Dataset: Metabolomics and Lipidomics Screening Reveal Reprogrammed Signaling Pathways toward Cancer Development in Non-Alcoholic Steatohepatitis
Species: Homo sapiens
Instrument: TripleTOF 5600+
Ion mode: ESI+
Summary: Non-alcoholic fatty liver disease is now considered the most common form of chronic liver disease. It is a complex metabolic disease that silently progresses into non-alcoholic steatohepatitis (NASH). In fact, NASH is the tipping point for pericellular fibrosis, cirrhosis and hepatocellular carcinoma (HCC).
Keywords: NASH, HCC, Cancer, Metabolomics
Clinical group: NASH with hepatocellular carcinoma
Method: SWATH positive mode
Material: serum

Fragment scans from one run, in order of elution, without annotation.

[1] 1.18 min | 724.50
710.7466 <999>
708.7526 <998>
714.7506 <779>
232.8970 <702>
708.8541 <665>
248.8640 <591>
702.7724 <552>
114.8915 <449>
700.7121 <445>
712.7284 <445>
711.7108 <444>
703.6337 <442>
701.2180 <441>
439.3508 <436>

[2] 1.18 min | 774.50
758.2158 <999>
760.2140 <706>
759.2281 <679>
281.0534 <276>
769.6844 <240>
763.2075 <239>
762.6848 <238>
503.1172 <227>
232.8940 <221>
768.6370 <213>
761.2224 <213>
288.9199 <205>
772.7799 <188>
304.8926 <176>

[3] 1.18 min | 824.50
821.7011 <999>
812.6202 <727>
801.7123 <716>
808.7311 <572>
818.6866 <543>
816.6239 <542>
801.6163 <418>
810.6902 <364>
810.7679 <363>
806.6823 <359>
304.8915 <332>
634.7891 <321>
551.5089 <275>
814.7507 <271>

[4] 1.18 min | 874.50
851.7922 <999>
578.5257 <967>
579.5426 <965>
852.7755 <797>
577.5214 <724>
551.5048 <606>
850.7712 <582>
871.7065 <509>
552.5281 <507>
857.1848 <505>
856.7275 <501>
744.7695 <471>
575.4996 <446>
866.6257 <420>

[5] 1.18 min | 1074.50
1070.6626 <999>
1058.6595 <821>
1068.7437 <660>
1060.6638 <658>
1054.6041 <656>
112.8933 <620>
288.9183 <519>
1067.6986 <495>
1054.2667 <492>
1051.7004 <491>
232.9087 <462>
248.8698 <398>
242.9246 <357>
305.8781 <353>

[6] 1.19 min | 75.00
59.0473 <999>
69.0437 <391>
53.0012 <101>
55.0532 <86>
67.0525 <86>
53.0393 <73>
51.0210 <63>
73.0700 <56>
65.0382 <54>
56.0485 <50>
72.0789 <47>
60.0444 <43>
62.0196 <43>
61.0352 <39>

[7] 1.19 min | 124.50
68.9808 <999>
110.0070 <867>
118.0869 <850>
59.0482 <611>
84.0806 <537>
70.0647 <534>
58.0649 <452>
73.0646 <368>
65.0385 <350>
91.0539 <348>
67.0527 <293>
77.0377 <286>
66.0170 <236>
83.0489 <200>

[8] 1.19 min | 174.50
68.9826 <999>
110.0095 <968>
127.0250 <783>
129.0384 <438>
90.9776 <428>
149.0251 <385>
86.9937 <356>
163.0373 <278>
83.0342 <273>
66.0197 <240>
112.0076 <239>
169.1104 <221>
84.9589 <211>
55.0548 <192>

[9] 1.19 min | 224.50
205.1595 <999>
90.9766 <584>
149.0244 <545>
220.1845 <468>
127.0251 <419>
219.1763 <313>
177.1298 <252>
129.0705 <244>
158.9641 <231>
164.9222 <229>
159.0644 <195>
207.0314 <179>
165.0557 <157>
129.0416 <156>

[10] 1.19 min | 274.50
149.0230 <999>
90.9767 <138>
164.9199 <120>
150.0264 <116>
226.9512 <86>
158.9642 <75>
204.9592 <74>
205.0871 <48>
121.0284 <44>
191.0762 <43>
232.9031 <36>
161.0985 <34>
80.9476 <28>
133.0999 <28>

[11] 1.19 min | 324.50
272.9443 <999>
90.9756 <805>
164.9207 <801>
204.9574 <658>
242.9225 <467>
301.1426 <397>
191.0754 <367>
180.8933 <348>
177.0614 <338>
274.9382 <285>
278.8972 <243>
197.9245 <237>
174.9356 <208>
262.9126 <200>

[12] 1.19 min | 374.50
355.0729 <999>
267.0019 <594>
371.1032 <540>
356.0727 <459>
226.9527 <337>
357.0702 <301>
149.0241 <215>
73.0473 <201>
268.0028 <197>
372.1003 <197>
158.9649 <190>
268.9977 <165>
90.9768 <163>
242.9279 <157>

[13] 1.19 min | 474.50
226.9521 <999>
341.0189 <800>
429.0863 <800>
445.1210 <739>
272.9449 <480>
158.9632 <405>
362.9286 <356>
446.1231 <309>
447.1187 <282>
340.9353 <270>
221.0856 <262>
288.9202 <248>
369.1234 <238>
342.0198 <225>

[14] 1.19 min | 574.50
226.9500 <999>
430.9116 <678>
242.9239 <480>
362.9248 <377>
158.9611 <257>
446.8872 <252>
232.9013 <244>
288.9176 <243>
424.8937 <221>
216.9221 <205>
436.8650 <195>
420.8775 <191>
346.8824 <185>
414.8749 <170>

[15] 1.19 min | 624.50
610.1842 <999>
226.9526 <940>
355.0689 <557>
611.1838 <503>
242.9255 <297>
612.1810 <240>
216.9241 <218>
272.9457 <210>
430.9157 <205>
362.9285 <203>
504.8570 <193>
288.9189 <176>
232.8995 <176>
408.9185 <171>

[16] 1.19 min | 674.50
226.9530 <999>
408.9214 <546>
242.9263 <489>
424.8956 <387>
544.8995 <374>
272.9463 <291>
430.9265 <274>
288.9214 <262>
158.9635 <254>
556.8600 <252>
670.8398 <251>
216.9226 <250>
420.8851 <245>
514.8798 <241>

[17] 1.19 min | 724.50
226.9520 <999>
430.9161 <633>
242.9256 <541>
566.8939 <473>
702.8711 <332>
362.9266 <280>
408.9227 <229>
446.8952 <226>
216.9224 <222>
272.9455 <208>
718.8394 <204>
288.9193 <182>
232.8969 <173>
602.8522 <172>

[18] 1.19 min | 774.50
226.9495 <999>
770.8511 <792>
242.9253 <757>
760.8219 <548>
362.9242 <466>
634.8752 <431>
758.2184 <393>
750.7772 <390>
430.9122 <380>
618.8303 <335>
446.8839 <327>
702.8750 <312>
692.8549 <299>
504.8560 <291>

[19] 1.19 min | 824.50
226.9505 <999>
702.8655 <721>
430.9131 <616>
242.9254 <538>
806.8321 <520>
818.8491 <470>
556.8625 <397>
362.9339 <386>
420.8875 <338>
566.8912 <338>
424.8937 <308>
688.7515 <300>
734.7852 <291>
572.8334 <265>

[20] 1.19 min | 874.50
577.5215 <999>
226.9506 <735>
242.9305 <601>
578.5245 <589>
579.5315 <580>
362.9308 <518>
863.7429 <514>
612.8843 <465>
868.8032 <461>
624.8385 <405>
852.8062 <397>
408.9231 <389>
605.5518 <343>
808.7894 <321>

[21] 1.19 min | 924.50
906.8235 <999>
904.8049 <694>
242.9244 <629>
902.8096 <454>
226.9525 <448>
430.9239 <354>
908.2596 <319>
922.7987 <290>
922.0018 <275>
906.2971 <273>
919.8146 <273>
362.9225 <269>
776.7997 <265>
834.7628 <260>

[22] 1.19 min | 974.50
226.9496 <999>
964.7539 <689>
242.9251 <673>
970.7664 <481>
952.8165 <479>
818.7887 <394>
430.9101 <374>
953.8682 <369>
950.7534 <369>
916.8299 <360>
962.7576 <334>
966.8005 <333>
958.7551 <331>
498.8943 <320>

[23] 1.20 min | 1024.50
226.9508 <999>
1020.7567 <575>
1006.7039 <551>
242.9240 <505>
1010.2805 <474>
1000.7838 <451>
1005.7304 <313>
1022.7260 <276>
1001.7596 <273>
940.7676 <265>
1010.7638 <257>
1012.7413 <257>
1016.7296 <237>
1009.6921 <235>

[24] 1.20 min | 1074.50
1070.7368 <999>
1058.7721 <870>
226.9500 <832>
1066.7686 <800>
1068.7786 <798>
1052.7770 <789>
1050.6932 <788>
1064.2728 <719>
1069.7195 <717>
1058.1056 <711>
1064.7059 <634>
242.9269 <611>
1059.3304 <598>
1050.8351 <596>

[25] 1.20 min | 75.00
59.0491 <999>
53.0019 <150>
69.0434 <117>
61.0287 <110>
60.0481 <93>
65.0389 <85>
53.0179 <85>
62.0225 <78>
55.0537 <71>
70.0646 <64>
53.0376 <54>
68.0205 <45>
67.0560 <42>
56.0509 <38>

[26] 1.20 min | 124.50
70.0650 <999>
84.0806 <853>
118.0867 <772>
59.0495 <740>
68.9819 <723>
110.0095 <618>
91.0556 <402>
65.0386 <352>
72.0818 <317>
73.0651 <256>
69.0705 <255>
116.0712 <249>
77.0381 <240>
64.0168 <212>

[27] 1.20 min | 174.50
90.9774 <999>
68.9826 <671>
110.0086 <561>
127.0242 <398>
149.0235 <256>
163.0404 <251>
86.9933 <219>
129.0366 <212>
66.0191 <191>
83.0377 <180>
111.0097 <177>
128.0231 <153>
170.0976 <151>
91.0535 <149>

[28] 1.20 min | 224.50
90.9752 <999>
158.9633 <405>
205.1575 <367>
164.9195 <257>
177.0588 <169>
149.0215 <151>
220.1802 <151>
206.1601 <94>
219.1732 <88>
127.0214 <83>
106.9485 <75>
80.9471 <75>
177.1253 <57>
129.0669 <57>

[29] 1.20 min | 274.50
149.0225 <999>
90.9767 <551>
158.9634 <509>
226.9508 <485>
164.9205 <339>
150.0256 <147>
191.0763 <134>
232.9065 <113>
204.9554 <70>
205.0864 <57>
80.9478 <48>
216.9220 <47>
223.0559 <46>
218.9224 <43>

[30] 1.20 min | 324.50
272.9439 <999>
164.9203 <834>
191.0769 <595>
177.0594 <549>
90.9753 <480>
204.9565 <420>
242.9225 <344>
301.1390 <278>
232.9066 <277>
274.9457 <177>
226.9522 <175>
273.9466 <171>
174.9369 <143>
180.8947 <134>

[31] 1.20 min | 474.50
226.9520 <999>
158.9636 <338>
362.9259 <333>
430.9110 <197>
272.9461 <192>
341.0190 <169>
90.9762 <151>
445.1171 <136>
429.0895 <118>
408.9169 <84>
216.9228 <81>
164.9179 <71>
191.0758 <64>
340.9314 <63>

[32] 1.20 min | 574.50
226.9532 <999>
430.9155 <619>
362.9283 <450>
242.9273 <247>
158.9651 <241>
566.8925 <233>
446.8865 <134>
420.8846 <133>
232.9072 <126>
300.8972 <119>
436.8682 <113>
288.9224 <111>
294.9402 <107>
424.8954 <106>

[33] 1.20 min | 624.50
226.9520 <999>
362.9282 <547>
430.9168 <536>
498.9026 <379>
242.9258 <259>
610.1893 <229>
408.9221 <218>
158.9640 <210>
566.8900 <187>
436.8659 <173>
272.9435 <164>
504.8605 <159>
355.0704 <149>
572.8497 <145>

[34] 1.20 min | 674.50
226.9514 <999>
430.9128 <408>
408.9173 <385>
362.9276 <350>
242.9255 <343>
420.8830 <302>
272.9452 <290>
544.8971 <217>
556.8536 <216>
514.8735 <197>
158.9638 <172>
378.9007 <157>
498.8988 <148>
476.9048 <141>

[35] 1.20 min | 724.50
226.9512 <999>
430.9126 <697>
362.9247 <435>
566.8909 <430>
702.8620 <411>
242.9252 <264>
498.9017 <209>
408.9192 <181>
572.8443 <152>
158.9630 <150>
446.8823 <148>
436.8701 <143>
612.8799 <142>
368.8762 <137>

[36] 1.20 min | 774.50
226.9509 <999>
430.9140 <648>
362.9244 <570>
634.8802 <559>
770.8472 <528>
498.9001 <450>
566.8905 <403>
702.8617 <306>
242.9246 <304>
572.8409 <250>
760.8162 <225>
624.8492 <177>
378.8979 <159>
504.8531 <156>

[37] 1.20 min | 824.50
226.9510 <999>
430.9143 <836>
362.9260 <540>
702.8636 <444>
566.8806 <354>
242.9249 <286>
498.9026 <277>
708.7956 <232>
408.9196 <223>
816.8364 <211>
692.8279 <209>
158.9635 <193>
504.8538 <184>
634.8769 <183>

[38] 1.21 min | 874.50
226.9510 <999>
430.9126 <605>
242.9234 <516>
854.8149 <353>
362.9258 <350>
748.8481 <326>
816.8478 <262>
718.8329 <258>
680.8634 <247>
702.8695 <239>
760.8229 <211>
408.9165 <207>
612.8691 <205>
446.8889 <191>

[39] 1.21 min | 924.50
226.9502 <999>
906.8235 <826>
430.9109 <547>
912.7773 <515>
242.9253 <375>
770.8484 <363>
362.9232 <348>
566.8849 <304>
902.7563 <303>
634.8775 <261>
907.8094 <261>
914.7961 <247>
922.7941 <236>
702.8610 <226>

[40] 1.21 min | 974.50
226.9487 <999>
952.8153 <621>
430.9128 <599>
964.7726 <581>
362.9215 <425>
970.7763 <422>
958.7733 <390>
242.9227 <354>
702.8548 <339>
566.8903 <336>
968.7701 <291>
498.8963 <260>
951.7635 <252>
378.8951 <245>

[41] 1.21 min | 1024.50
226.9514 <999>
242.9225 <486>
430.9147 <417>
1011.7769 <338>
362.9245 <303>
1016.7858 <273>
1014.7733 <259>
770.8552 <220>
566.8877 <199>
1022.7915 <193>
1013.7658 <180>
158.9624 <179>
702.8591 <177>
980.7567 <176>

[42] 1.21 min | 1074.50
226.9501 <999>
242.9237 <589>
1058.7609 <368>
1066.8003 <333>
1054.7698 <310>
1065.7787 <299>
430.9132 <285>
1051.7804 <260>
1061.2659 <254>
1050.7625 <239>
362.9219 <216>
1059.7656 <212>
1070.7686 <200>
986.7838 <197>

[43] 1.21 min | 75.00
59.0478 <999>
69.0431 <228>
61.0264 <152>
53.0007 <92>
55.0522 <91>
53.0372 <89>
60.0499 <87>
62.0203 <85>
65.0379 <69>
73.0631 <50>
54.0089 <46>
70.0622 <45>
51.0210 <39>
56.9647 <34>

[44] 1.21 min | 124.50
70.0656 <999>
84.0818 <724>
68.9823 <559>
118.0868 <440>
59.0496 <345>
90.9779 <330>
73.0651 <318>
58.0657 <312>
55.0551 <287>
65.0383 <276>
110.0095 <245>
116.0718 <239>
91.0551 <231>
79.0528 <204>

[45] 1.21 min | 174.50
90.9756 <999>
110.0074 <372>
68.9815 <305>
127.0216 <250>
149.0232 <198>
164.9182 <158>
157.0852 <135>
86.9930 <115>
83.0320 <94>
135.1112 <91>
129.0385 <91>
66.0183 <88>
107.0836 <88>
151.1090 <82>

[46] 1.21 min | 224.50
90.9750 <999>
158.9621 <365>
205.1573 <210>
164.9194 <204>
177.0569 <141>
149.0209 <102>
145.0962 <55>
127.0227 <49>
106.9482 <49>
219.1721 <47>
220.1788 <41>
177.1265 <38>
111.1149 <37>
69.0687 <33>

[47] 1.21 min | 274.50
90.9749 <999>
149.0217 <836>
158.9621 <692>
226.9495 <629>
164.9185 <473>
191.0752 <143>
204.9550 <119>
232.9033 <103>
80.9453 <62>
205.0857 <55>
150.0246 <55>
121.0274 <52>
270.2768 <43>
259.2000 <42>

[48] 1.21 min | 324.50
164.9210 <999>
177.0609 <762>
191.0772 <747>
90.9766 <721>
272.9467 <631>
204.9573 <478>
232.9068 <316>
242.9254 <280>
301.1420 <257>
226.9499 <223>
180.8952 <195>
174.9390 <158>
106.9507 <124>
158.9668 <124>

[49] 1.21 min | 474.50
226.9499 <999>
158.9628 <393>
362.9241 <332>
430.9118 <205>
90.9747 <140>
272.9413 <140>
341.0176 <97>
191.0760 <85>
445.1156 <82>
216.9223 <73>
408.9163 <70>
227.9519 <68>
288.9178 <62>
429.0853 <59>

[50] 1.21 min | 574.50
226.9499 <999>
430.9118 <506>
362.9246 <393>
158.9630 <241>
566.8835 <189>
242.9252 <149>
300.8930 <112>
294.9368 <97>
498.9016 <91>
446.8833 <88>
227.9529 <88>
436.8659 <88>
232.9064 <87>
368.8796 <82>

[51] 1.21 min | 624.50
226.9497 <999>
362.9239 <488>
430.9116 <474>
498.9002 <342>
158.9628 <192>
566.8862 <173>
242.9243 <163>
436.8646 <124>
572.8412 <114>
504.8548 <110>
300.8941 <107>
408.9141 <99>
272.9400 <92>
368.8799 <91>

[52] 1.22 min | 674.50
226.9510 <999>
430.9127 <386>
362.9257 <340>
242.9270 <271>
408.9206 <250>
158.9635 <210>
272.9438 <181>
420.8853 <174>
556.8568 <168>
566.8839 <166>
544.8978 <153>
378.9027 <152>
446.8866 <144>
498.9016 <128>

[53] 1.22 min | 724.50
430.9133 <999>
226.9510 <987>
362.9265 <638>
566.8877 <620>
702.8628 <491>
498.9001 <315>
634.8719 <290>
242.9252 <280>
572.8388 <227>
446.8877 <176>
436.8674 <175>
158.9637 <175>
504.8554 <173>
612.8760 <170>

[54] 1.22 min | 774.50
226.9501 <999>
430.9110 <793>
362.9258 <684>
770.8466 <574>
634.8726 <505>
498.8992 <489>
702.8593 <376>
566.8872 <341>
242.9243 <231>
760.8180 <197>
504.8563 <175>
640.8294 <168>
572.8391 <164>
624.8431 <160>

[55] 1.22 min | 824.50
226.9508 <999>
430.9130 <966>
702.8633 <701>
362.9267 <630>
566.8896 <519>
498.8982 <375>
634.8739 <340>
770.8476 <322>
242.9249 <242>
816.8345 <232>
572.8395 <187>
708.8209 <181>
408.9158 <169>
776.7985 <165>

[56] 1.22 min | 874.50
226.9496 <999>
430.9109 <463>
362.9264 <379>
242.9221 <368>
612.8788 <297>
566.8867 <239>
854.8096 <206>
748.8492 <203>
702.8614 <194>
158.9629 <193>
718.8321 <188>
446.8792 <188>
498.8967 <184>
408.9161 <184>

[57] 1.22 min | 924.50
226.9500 <999>
906.8284 <720>
430.9116 <659>
770.8441 <567>
362.9240 <469>
634.8737 <412>
702.8586 <392>
566.8849 <377>
912.7918 <355>
242.9223 <339>
498.9005 <320>
838.8297 <276>
922.7938 <187>
640.8283 <178>

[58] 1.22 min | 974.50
226.9524 <999>
430.9158 <513>
838.8404 <447>
702.8568 <414>
242.9252 <375>
566.8912 <359>
362.9285 <348>
952.8139 <311>
770.8488 <240>
906.8261 <229>
964.7875 <220>
498.9029 <201>
912.7949 <182>
954.8069 <168>

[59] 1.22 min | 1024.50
226.9516 <999>
430.9137 <475>
242.9243 <407>
906.8299 <329>
974.8077 <323>
362.9261 <302>
1008.8076 <287>
770.8477 <286>
1003.7855 <249>
1011.7836 <231>
702.8542 <229>
838.8355 <226>
1020.8046 <203>
980.7723 <202>

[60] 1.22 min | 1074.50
226.9505 <999>
242.9260 <461>
430.9096 <326>
362.9260 <259>
1058.7789 <246>
1065.7963 <217>
1068.7806 <203>
1064.7397 <190>
158.9636 <183>
974.8187 <182>
1050.7871 <171>
566.8868 <156>
634.8704 <147>
828.8066 <142>

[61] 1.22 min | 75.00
59.0478 <999>
53.0014 <259>
61.0293 <205>
65.0376 <169>
69.0430 <161>
53.0374 <119>
73.0626 <96>
64.0145 <74>
70.0649 <70>
51.0225 <67>
56.0488 <66>
60.0446 <66>
72.0824 <60>
54.0066 <58>

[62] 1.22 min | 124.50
70.0659 <999>
84.0817 <790>
68.9828 <433>
90.9772 <405>
59.0497 <394>
65.0390 <314>
116.0711 <285>
110.0100 <270>
118.0870 <247>
91.0548 <243>
77.0394 <219>
58.0656 <157>
55.0545 <151>
79.0553 <148>

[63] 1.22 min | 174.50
90.9755 <999>
68.9806 <306>
110.0075 <227>
127.0220 <204>
164.9200 <169>
149.0207 <159>
170.0936 <107>
81.0682 <100>
163.0369 <92>
161.0969 <90>
93.0611 <88>
169.0963 <83>
107.0849 <81>
91.0547 <79>

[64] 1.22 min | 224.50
90.9759 <999>
158.9641 <350>
164.9208 <207>
205.1591 <137>
177.0596 <123>
80.9478 <66>
149.0240 <61>
106.9488 <53>
220.1832 <49>
219.1747 <40>
127.0228 <31>
145.1009 <27>
191.0783 <26>
129.0695 <25>

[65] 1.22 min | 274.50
158.9643 <999>
90.9755 <964>
226.9515 <927>
149.0240 <795>
164.9206 <470>
232.9072 <171>
191.0768 <171>
150.0266 <109>
216.9259 <105>
80.9464 <82>
204.9557 <77>
227.9557 <56>
205.0847 <55>
159.9655 <47>

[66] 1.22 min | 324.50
164.9211 <999>
191.0783 <752>
177.0621 <674>
272.9458 <552>
90.9766 <427>
204.9578 <284>
232.9089 <270>
301.1421 <260>
242.9278 <225>
226.9507 <193>
106.9525 <125>
174.9385 <125>
180.8943 <114>
273.9457 <103>

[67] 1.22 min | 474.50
226.9527 <999>
158.9649 <436>
362.9272 <365>
430.9151 <252>
216.9241 <127>
90.9763 <118>
227.9553 <105>
352.8990 <92>
272.9457 <84>
420.8817 <83>
191.0766 <74>
445.1218 <70>
408.9205 <66>
294.9392 <61>

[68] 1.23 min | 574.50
226.9505 <999>
430.9129 <405>
362.9266 <352>
158.9643 <242>
566.8879 <152>
420.8856 <132>
242.9258 <121>
498.8997 <95>
216.9230 <93>
352.8972 <93>
300.8950 <89>
436.8675 <89>
294.9388 <83>
232.9059 <68>

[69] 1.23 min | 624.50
226.9493 <999>
362.9246 <476>
430.9114 <437>
498.8962 <313>
158.9627 <212>
566.8868 <140>
352.8969 <140>
242.9229 <137>
216.9208 <134>
420.8808 <128>
488.8690 <110>
436.8664 <102>
504.8526 <101>
300.8921 <99>

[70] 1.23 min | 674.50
226.9511 <999>
430.9161 <409>
362.9268 <345>
420.8860 <334>
556.8628 <232>
216.9229 <215>
158.9631 <199>
352.8974 <185>
242.9248 <185>
624.8501 <147>
408.9196 <144>
566.8886 <116>
498.9031 <108>
488.8705 <108>

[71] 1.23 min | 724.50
226.9512 <999>
430.9142 <891>
362.9263 <599>
566.8884 <515>
702.8634 <425>
498.9000 <282>
634.8748 <215>
242.9252 <214>
572.8431 <165>
158.9630 <158>
708.8086 <152>
436.8668 <137>
446.8871 <122>
294.9388 <120>

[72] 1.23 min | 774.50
226.9515 <999>
430.9128 <674>
362.9276 <595>
770.8517 <413>
634.8779 <377>
498.9010 <377>
760.8253 <298>
566.8917 <285>
702.8643 <258>
624.8480 <256>
420.8862 <246>
488.8737 <184>
692.8340 <178>
556.8566 <177>

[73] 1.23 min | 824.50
226.9514 <999>
430.9149 <816>
702.8637 <532>
362.9264 <506>
566.8907 <446>
498.9018 <282>
692.8389 <279>
634.8759 <261>
770.8588 <254>
420.8851 <249>
242.9262 <214>
556.8631 <203>
352.8969 <166>
158.9632 <160>

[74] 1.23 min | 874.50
226.9505 <999>
430.9120 <415>
362.9254 <341>
760.8255 <237>
242.9239 <235>
624.8487 <203>
692.8307 <199>
420.8814 <185>
158.9630 <184>
828.7971 <164>
498.8990 <155>
556.8599 <143>
702.8640 <142>
566.8875 <140>

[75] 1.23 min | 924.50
226.9533 <999>
906.8274 <380>
430.9187 <357>
770.8619 <285>
362.9294 <253>
242.9274 <240>
634.8745 <206>
912.7745 <195>
566.8926 <190>
902.7656 <185>
498.9016 <183>
702.8651 <174>
158.9655 <149>
907.8182 <135>

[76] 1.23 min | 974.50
226.9533 <999>
430.9163 <357>
964.7894 <324>
362.9293 <279>
242.9272 <268>
702.8589 <200>
970.7618 <197>
838.8409 <192>
828.8065 <187>
566.8910 <187>
954.7677 <182>
158.9660 <168>
692.8300 <159>
972.7700 <158>

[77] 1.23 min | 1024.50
226.9511 <999>
242.9257 <275>
430.9158 <273>
362.9246 <250>
1003.7869 <242>
1011.7814 <173>
158.9627 <172>
896.8004 <164>
1022.7523 <160>
1014.7585 <158>
1016.7652 <154>
906.8124 <152>
1010.7863 <152>
634.8751 <140>

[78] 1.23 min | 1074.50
226.9508 <999>
242.9257 <358>
1072.7549 <248>
1071.7585 <239>
1066.7435 <237>
430.9124 <233>
1070.7477 <213>
362.9266 <213>
1058.7488 <196>
1067.7588 <183>
1061.7424 <177>
1056.7437 <170>
1064.7365 <163>
1065.7396 <163>

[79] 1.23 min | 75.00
59.0482 <999>
69.0426 <197>
61.0319 <148>
60.0481 <125>
70.0638 <119>
53.0012 <113>
53.0157 <78>
55.0531 <66>
53.0384 <65>
65.0371 <62>
64.0148 <62>
67.0204 <49>
53.5161 <43>
60.0782 <41>

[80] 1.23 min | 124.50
70.0646 <999>
84.0802 <874>
90.9758 <546>
80.9469 <381>
116.0698 <328>
110.0075 <309>
59.0481 <295>
64.0151 <295>
68.9807 <283>
118.0838 <281>
115.0852 <181>
73.0638 <171>
56.0494 <150>
77.0375 <134>

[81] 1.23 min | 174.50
90.9748 <999>
110.0072 <307>
127.0220 <284>
68.9808 <264>
129.0391 <203>
80.9468 <178>
164.9205 <171>
158.9636 <131>
169.0953 <130>
155.0807 <127>
149.0206 <120>
171.0971 <119>
163.0362 <118>
82.9426 <111>

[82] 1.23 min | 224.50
90.9755 <999>
158.9629 <566>
164.9201 <301>
80.9467 <279>
177.0605 <202>
205.1581 <164>
82.9444 <106>
149.0237 <66>
158.0300 <54>
106.9504 <49>
219.1733 <49>
191.0778 <46>
220.1822 <46>
174.9379 <35>

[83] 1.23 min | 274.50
90.9767 <999>
158.9649 <832>
226.9535 <762>
149.0239 <515>
164.9211 <501>
80.9472 <301>
216.9243 <294>
191.0775 <201>
232.9069 <140>
82.9449 <120>
218.9212 <107>
150.0262 <66>
227.9576 <44>
222.8817 <42>

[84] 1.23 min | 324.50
191.0766 <999>
164.9215 <837>
177.0615 <689>
216.9235 <526>
90.9756 <369>
272.9448 <364>
301.1427 <314>
226.9514 <271>
80.9464 <265>
232.9049 <263>
242.9266 <217>
218.9185 <187>
204.9560 <186>
158.9651 <151>

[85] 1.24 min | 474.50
226.9510 <999>
216.9225 <481>
158.9641 <445>
362.9262 <275>
352.8978 <195>
430.9145 <182>
218.9205 <160>
90.9760 <141>
420.8841 <138>
227.9537 <103>
232.9061 <88>
191.0782 <87>
354.8944 <70>
272.9450 <66>

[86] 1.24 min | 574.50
226.9507 <999>
430.9139 <334>
362.9264 <295>
216.9221 <267>
158.9635 <251>
420.8852 <221>
352.8977 <193>
566.8857 <116>
218.9200 <111>
227.9548 <101>
232.9004 <100>
556.8607 <99>
422.8836 <92>
242.9245 <92>

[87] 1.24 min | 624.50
226.9513 <999>
362.9284 <425>
216.9228 <399>
430.9161 <358>
420.8871 <322>
352.8992 <317>
158.9638 <245>
498.9061 <220>
488.8753 <217>
410.8594 <168>
218.9201 <165>
242.9257 <145>
354.8957 <143>
422.8844 <125>

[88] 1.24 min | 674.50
226.9513 <999>
420.8856 <480>
216.9232 <399>
352.8976 <361>
430.9134 <252>
556.8588 <236>
362.9277 <232>
410.8562 <223>
158.9638 <204>
218.9199 <175>
422.8814 <162>
227.9567 <155>
488.8729 <148>
546.8293 <147>

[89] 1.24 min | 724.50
226.9509 <999>
430.9142 <417>
362.9260 <319>
216.9227 <262>
566.8898 <220>
702.8639 <215>
410.8564 <196>
420.8860 <190>
352.8987 <173>
158.9639 <168>
614.8171 <144>
242.9253 <142>
682.8019 <125>
546.8293 <125>

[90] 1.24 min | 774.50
226.9506 <999>
420.8856 <328>
362.9260 <323>
430.9155 <305>
624.8458 <242>
352.8975 <237>
216.9218 <231>
760.8230 <230>
488.8741 <192>
750.7946 <182>
692.8330 <169>
614.8181 <152>
752.7914 <152>
498.9016 <148>

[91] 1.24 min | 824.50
226.9511 <999>
430.9127 <318>
420.8849 <260>
692.8333 <237>
362.9270 <229>
818.7836 <183>
216.9223 <181>
556.8617 <180>
352.8971 <179>
682.8111 <174>
702.8668 <158>
820.7786 <152>
158.9628 <150>
808.7542 <145>
